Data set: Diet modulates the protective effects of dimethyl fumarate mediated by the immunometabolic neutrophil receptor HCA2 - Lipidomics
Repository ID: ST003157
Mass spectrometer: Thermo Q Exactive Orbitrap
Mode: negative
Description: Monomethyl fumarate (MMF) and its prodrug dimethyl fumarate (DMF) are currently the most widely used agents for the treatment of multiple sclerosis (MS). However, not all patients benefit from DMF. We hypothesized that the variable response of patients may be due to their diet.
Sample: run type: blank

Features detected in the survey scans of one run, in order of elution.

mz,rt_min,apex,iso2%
553.840,35.78,4.8e4,-
688.741,35.78,4.8e4,-
672.412,35.78,4.8e4,34
687.760,35.78,4.7e4,-
756.541,35.78,4.4e4,-
844.585,35.78,4.3e4,44
502.845,35.78,4.3e4,-
656.716,35.78,4.1e4,-
434.893,35.78,3.7e4,-
667.371,35.78,3.5e4,-
784.572,35.78,3.4e4,-
555.839,35.78,3.2e4,-
502.780,35.78,3.2e4,-
528.816,35.78,3.1e4,-
673.744,35.78,2.7e4,-
701.776,35.78,2.6e4,-
855.617,35.78,2.6e4,-
660.710,35.78,2.4e4,-
828.767,35.78,2.3e4,-
812.567,35.78,2.2e4,-
704.816,35.78,2.2e4,-
738.719,35.78,2.1e4,-
539.788,35.78,2.1e4,-
723.435,35.78,2.1e4,-
752.460,35.78,2.1e4,-
883.648,35.78,2.0e4,-
763.491,35.78,1.8e4,-
582.788,35.78,1.8e4,-
928.677,35.78,1.8e4,-
771.523,35.80,5.6e4,-
674.726,35.80,4.7e4,-
380.885,35.80,3.7e4,-
599.881,35.80,3.3e4,-
479.803,35.80,3.1e4,-
465.787,35.80,3.0e4,-
924.787,35.80,2.4e4,-
896.755,35.80,2.4e4,-
1305.110,35.80,2.3e4,-
557.798,35.80,2.2e4,-
692.447,35.80,2.2e4,-
350.858,35.80,2.2e4,-
364.874,35.80,2.1e4,-
1215.801,35.80,1.9e4,-
837.751,35.80,1.9e4,-
741.732,35.80,1.8e4,-
966.739,35.82,2.0e4,-
908.779,35.84,2.5e4,-
1105.812,35.86,2.5e4,-
497.788,35.86,2.3e4,-
908.860,35.86,2.2e4,-
787.847,35.86,2.0e4,-
916.630,35.88,1.8e4,-
867.857,35.90,3.2e4,-
430.067,35.90,2.3e4,-
428.070,35.92,6.6e4,-
784.536,35.92,2.7e4,-
669.368,35.92,2.4e4,-
720.824,35.92,2.1e4,-
639.340,35.92,2.0e4,-
697.400,35.92,1.8e4,-
1283.784,35.95,2.7e4,-
1134.798,35.95,2.5e4,-
729.476,35.97,2.3e4,-
1119.763,35.97,2.3e4,-
962.831,35.97,2.3e4,-
636.828,35.97,2.0e4,-
840.635,35.99,2.2e4,-
1037.826,36.01,3.1e4,-
938.708,36.01,2.0e4,-
753.854,36.01,1.9e4,-
532.867,36.01,1.7e4,-
1003.833,36.03,2.6e4,-
739.868,36.03,2.3e4,-
469.913,36.03,2.1e4,-
991.809,36.03,2.0e4,-
519.150,36.03,2.0e4,-
772.884,36.06,2.3e4,-
976.846,36.06,2.2e4,-
672.907,36.08,1.8e4,-
847.814,36.10,6.1e4,-
725.852,36.10,5.7e4,-
722.431,36.10,4.5e4,-
793.840,36.10,4.5e4,-
706.809,36.10,3.9e4,-
516.796,36.10,3.0e4,-
584.848,36.10,2.7e4,-
1114.734,36.10,2.4e4,-
891.723,36.10,2.4e4,-
1326.731,36.10,2.2e4,-
719.483,36.10,2.2e4,-
1419.761,36.10,2.1e4,-
828.767,36.13,2.4e4,-
1250.052,36.13,2.2e4,-
1265.982,36.13,2.1e4,-
886.821,36.15,2.2e4,-
410.813,36.15,1.9e4,-
1066.807,36.15,1.9e4,-
662.871,36.15,1.9e4,-
604.872,36.15,1.8e4,-
983.789,36.17,3.6e4,-
741.732,36.17,2.0e4,-
1147.817,36.17,2.0e4,-
770.864,36.19,2.1e4,-
924.787,36.19,1.9e4,-
628.890,36.19,1.9e4,-
1337.756,36.19,1.8e4,-
1217.776,36.21,1.8e4,-
1283.783,36.21,1.8e4,-
643.852,36.24,7.6e4,-
935.844,36.24,2.8e4,-
785.575,36.24,2.1e4,-
1008.781,36.24,1.9e4,-
868.667,36.24,1.8e4,-
964.743,36.26,1.9e4,-
763.492,36.28,2.2e4,-
1002.809,36.28,1.8e4,-
1051.777,36.30,3.4e4,-
735.460,36.30,2.6e4,-
1165.960,36.30,2.1e4,-
1218.786,36.30,2.1e4,-
1183.962,36.30,1.9e4,-
798.551,36.32,7.7e4,-
700.442,36.32,6.7e4,-
854.614,36.32,4.7e4,-
882.646,36.32,3.6e4,-
812.604,36.32,2.9e4,-
757.543,36.32,2.8e4,-
439.102,36.32,2.7e4,-
701.776,36.32,2.5e4,-
1306.114,36.32,2.4e4,-
910.677,36.32,2.3e4,-
452.115,36.32,2.2e4,-
812.568,36.32,2.1e4,-
900.648,36.32,2.1e4,-
350.858,36.32,2.0e4,-
720.480,36.32,1.8e4,-
966.740,36.32,1.8e4,-
956.710,36.32,1.8e4,-
928.679,36.32,1.7e4,-
649.369,36.34,7.5e4,-
551.785,36.34,6.9e4,-
366.906,36.34,6.5e4,-
657.867,36.34,6.4e4,-
638.821,36.34,5.6e4,-
684.747,36.34,5.1e4,-
483.797,36.34,5.0e4,-
638.337,36.34,5.0e4,-
488.829,36.34,4.7e4,-
692.792,36.34,4.0e4,-
521.892,36.34,3.8e4,-
556.817,36.34,3.8e4,-
827.586,36.34,3.6e4,-
842.784,36.34,3.6e4,-
640.334,36.34,3.4e4,-
823.735,36.34,3.3e4,-
502.780,36.34,3.3e4,-
473.091,36.34,3.2e4,-
760.780,36.34,3.2e4,-
650.776,36.34,2.9e4,-
755.747,36.34,2.8e4,-
707.823,36.34,2.8e4,-
651.366,36.34,2.7e4,-
845.588,36.34,2.7e4,-
558.837,36.34,2.7e4,-
721.839,36.34,2.7e4,-
448.909,36.34,2.7e4,-
660.399,36.34,2.5e4,-
636.760,36.34,2.5e4,-
702.756,36.34,2.5e4,-
652.836,36.34,2.5e4,-
774.543,36.34,2.4e4,-
448.873,36.34,2.3e4,-
1119.766,36.34,2.2e4,-
1184.961,36.34,2.2e4,-
769.764,36.34,2.2e4,-
660.710,36.34,2.2e4,-
586.868,36.34,2.2e4,-
738.719,36.34,2.2e4,-
857.819,36.34,2.2e4,-
840.635,36.34,2.1e4,-
437.115,36.34,2.1e4,-
778.494,36.34,2.1e4,-
788.812,36.34,2.0e4,-
639.837,36.34,2.0e4,-
757.508,36.34,1.9e4,-
497.813,36.34,1.9e4,-
635.844,36.34,1.8e4,-
539.788,36.34,1.7e4,-
666.368,36.37,7.5e4,-
711.839,36.37,7.1e4,-
690.449,36.37,6.4e4,-
624.804,36.37,5.1e4,-
718.480,36.37,4.1e4,-
633.788,36.37,2.7e4,-
856.799,36.37,2.7e4,-
695.402,36.37,2.6e4,-
669.369,36.37,2.5e4,-
603.895,36.37,2.5e4,-
662.382,36.37,2.4e4,-
1108.895,36.37,2.3e4,-
